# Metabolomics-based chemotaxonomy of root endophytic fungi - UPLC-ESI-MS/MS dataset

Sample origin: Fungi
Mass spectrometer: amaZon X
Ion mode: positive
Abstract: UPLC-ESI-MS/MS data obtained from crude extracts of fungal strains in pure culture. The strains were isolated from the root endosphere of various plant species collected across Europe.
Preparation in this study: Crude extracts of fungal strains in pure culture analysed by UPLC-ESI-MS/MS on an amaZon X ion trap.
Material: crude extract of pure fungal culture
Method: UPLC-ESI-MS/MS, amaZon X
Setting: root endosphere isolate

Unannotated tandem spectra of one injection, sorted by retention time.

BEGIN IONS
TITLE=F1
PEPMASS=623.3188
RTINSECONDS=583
423.1676 100
551.1653 67
477.2306 51
369.1310 44
569.2533 44
570.1427 44
495.1893 32
607.1806 22
588.1220 19
354.1320 16
END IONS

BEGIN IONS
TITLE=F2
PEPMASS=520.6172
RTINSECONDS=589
502.3192 100
184.0443 43
503.3112 33
504.2945 4
185.0063 3
END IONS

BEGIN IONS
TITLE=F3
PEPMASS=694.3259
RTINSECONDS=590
397.1220 100
516.1012 52
415.1316 24
398.1244 21
517.1541 16
235.1148 13
301.0278 8
416.0917 8
280.0414 4
676.2595 4
END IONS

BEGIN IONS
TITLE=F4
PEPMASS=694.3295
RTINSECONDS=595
397.1136 100
516.0928 62
398.1155 19
235.1435 19
415.1044 15
674.2321 13
551.4943 11
676.2485 8
301.0513 8
516.9774 7
END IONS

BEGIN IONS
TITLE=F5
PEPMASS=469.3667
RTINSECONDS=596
235.0825 100
451.2253 45
467.2457 37
452.2634 25
453.2056 24
233.0998 19
423.2989 17
393.2148 14
236.0942 13
425.2314 12
END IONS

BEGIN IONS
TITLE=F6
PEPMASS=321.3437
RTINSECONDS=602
179.1101 100
265.1297 70
303.2030 63
261.2172 14
266.1520 12
123.1186 12
253.1351 10
304.1657 10
205.1446 9
119.0882 9
END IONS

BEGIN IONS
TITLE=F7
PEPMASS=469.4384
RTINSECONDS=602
235.1172 100
451.1988 43
236.1292 17
452.2850 16
453.2192 15
425.2709 12
283.0984 8
435.1974 8
233.1218 8
363.1219 7
END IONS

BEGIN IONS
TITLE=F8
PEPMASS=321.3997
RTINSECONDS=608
179.1566 100
265.1477 57
303.2362 56
123.1017 24
261.1682 17
266.1733 16
205.1192 15
180.0984 13
109.0913 11
301.2889 10
END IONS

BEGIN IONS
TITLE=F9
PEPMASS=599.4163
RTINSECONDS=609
582.3843 100
583.4117 29
580.2767 13
581.1967 10
510.1655 9
565.3564 9
554.2179 8
539.7094 8
506.5854 7
537.3831 6
END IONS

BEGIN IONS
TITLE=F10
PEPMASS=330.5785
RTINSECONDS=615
312.2545 100
294.2460 55
283.2773 31
301.3649 20
311.2964 20
295.2460 19
286.1154 13
265.1708 12
256.2976 11
186.9592 10
END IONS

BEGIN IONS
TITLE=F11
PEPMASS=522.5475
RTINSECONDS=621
184.0233 100
504.3360 94
505.2669 22
185.0058 7
506.3620 2
END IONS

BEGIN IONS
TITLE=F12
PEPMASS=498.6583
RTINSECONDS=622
480.3232 100
481.3274 24
482.3784 14
483.3352 8
171.1002 6
236.0994 4
479.2686 4
154.0804 3
END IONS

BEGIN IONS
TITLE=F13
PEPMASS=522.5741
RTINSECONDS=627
184.0250 100
504.3272 92
505.2934 25
506.3264 6
503.2694 4
489.2388 4
185.0164 2
END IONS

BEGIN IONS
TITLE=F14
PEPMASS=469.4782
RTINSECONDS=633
235.1009 100
301.1646 57
283.0942 27
425.2243 23
236.0816 15
225.1104 13
255.1974 12
393.2134 11
269.1403 11
302.1481 11
END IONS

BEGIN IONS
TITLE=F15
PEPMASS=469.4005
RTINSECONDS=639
235.0873 100
301.1651 29
452.1924 21
425.2701 20
236.1284 19
453.2377 16
451.2451 12
283.1161 11
467.1717 8
269.0889 8
END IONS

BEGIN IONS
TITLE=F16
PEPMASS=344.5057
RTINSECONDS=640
300.2253 100
326.3159 46
282.2668 37
120.1177 13
308.2495 12
327.2443 10
102.0775 10
301.2318 9
240.1322 8
283.2393 7
END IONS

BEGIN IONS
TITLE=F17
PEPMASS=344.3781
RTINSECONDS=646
300.2667 100
326.2822 64
282.2941 61
100.0957 27
327.1038 25
308.2780 20
240.1851 20
120.1276 16
325.2579 10
118.1395 8
END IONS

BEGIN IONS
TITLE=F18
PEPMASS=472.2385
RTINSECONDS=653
453.1763 100
216.1371 88
454.1977 48
454.3975 24
198.1471 23
455.3097 19
217.1390 12
300.1978 11
203.0647 9
452.3318 8
END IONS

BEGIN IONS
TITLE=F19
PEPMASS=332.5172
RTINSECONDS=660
240.2848 100
315.1766 19
241.3027 15
313.1579 4
END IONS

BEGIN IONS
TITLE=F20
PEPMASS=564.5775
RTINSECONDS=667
184.0706 100
545.2950 20
344.2744 18
547.2353 17
546.2882 12
548.2985 8
518.3180 7
185.0523 6
345.2770 5
537.2881 5
END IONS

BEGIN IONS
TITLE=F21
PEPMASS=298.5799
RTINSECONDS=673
263.3033 100
296.9909 85
281.1042 82
279.1195 70
279.8657 69
183.1475 55
197.1464 26
191.0200 18
294.1763 17
246.1433 12
END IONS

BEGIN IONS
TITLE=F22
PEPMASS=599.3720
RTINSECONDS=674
583.2858 100
581.3134 97
582.3326 54
580.2234 39
579.3080 37
251.0788 28
555.2339 26
415.2063 24
513.2439 23
564.3512 23
END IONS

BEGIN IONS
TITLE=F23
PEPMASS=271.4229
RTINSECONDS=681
149.1040 100
215.1554 93
175.0984 86
177.1420 71
163.1430 63
201.0777 62
133.0697 48
229.1763 44
119.1330 43
187.0901 38
END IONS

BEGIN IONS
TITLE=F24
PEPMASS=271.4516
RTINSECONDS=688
149.1534 100
215.0825 80
201.1158 78
189.1684 70
252.1690 70
211.1946 67
253.0896 61
171.9904 53
147.0190 50
177.1851 49
END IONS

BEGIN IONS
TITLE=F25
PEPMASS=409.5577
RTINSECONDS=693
267.1314 100
309.1656 50
321.2031 39
213.0448 38
391.2475 30
295.1326 18
268.2244 18
265.1435 16
195.1096 14
263.1012 14
END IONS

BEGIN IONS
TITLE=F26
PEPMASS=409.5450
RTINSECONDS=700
267.1426 100
309.1638 48
391.2281 41
321.1895 39
213.0651 29
268.1326 23
251.1161 20
334.1394 18
307.1172 16
265.1348 14
END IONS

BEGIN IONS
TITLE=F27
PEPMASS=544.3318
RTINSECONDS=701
377.3115 100
378.3067 23
393.2232 17
411.2605 16
175.1063 8
195.1001 6
527.2938 6
412.2619 5
394.2700 5
199.0355 4
END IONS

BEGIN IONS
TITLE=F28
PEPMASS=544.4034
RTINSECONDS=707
377.3115 100
393.3174 26
378.3299 22
175.0896 19
411.3141 18
526.2849 14
527.3019 12
525.3502 8
260.0992 6
313.1367 6
END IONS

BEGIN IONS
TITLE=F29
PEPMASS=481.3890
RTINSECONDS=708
355.1993 100
465.2318 23
356.1723 23
372.2212 21
463.3259 21
283.1643 18
462.2942 15
464.2914 14
371.1782 12
419.3301 8
END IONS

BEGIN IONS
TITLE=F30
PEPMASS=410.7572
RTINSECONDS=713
393.2778 100
267.1650 72
269.1415 48
323.2041 20
394.2335 20
268.1217 20
391.2332 19
309.1761 18
297.1519 13
392.2112 12
END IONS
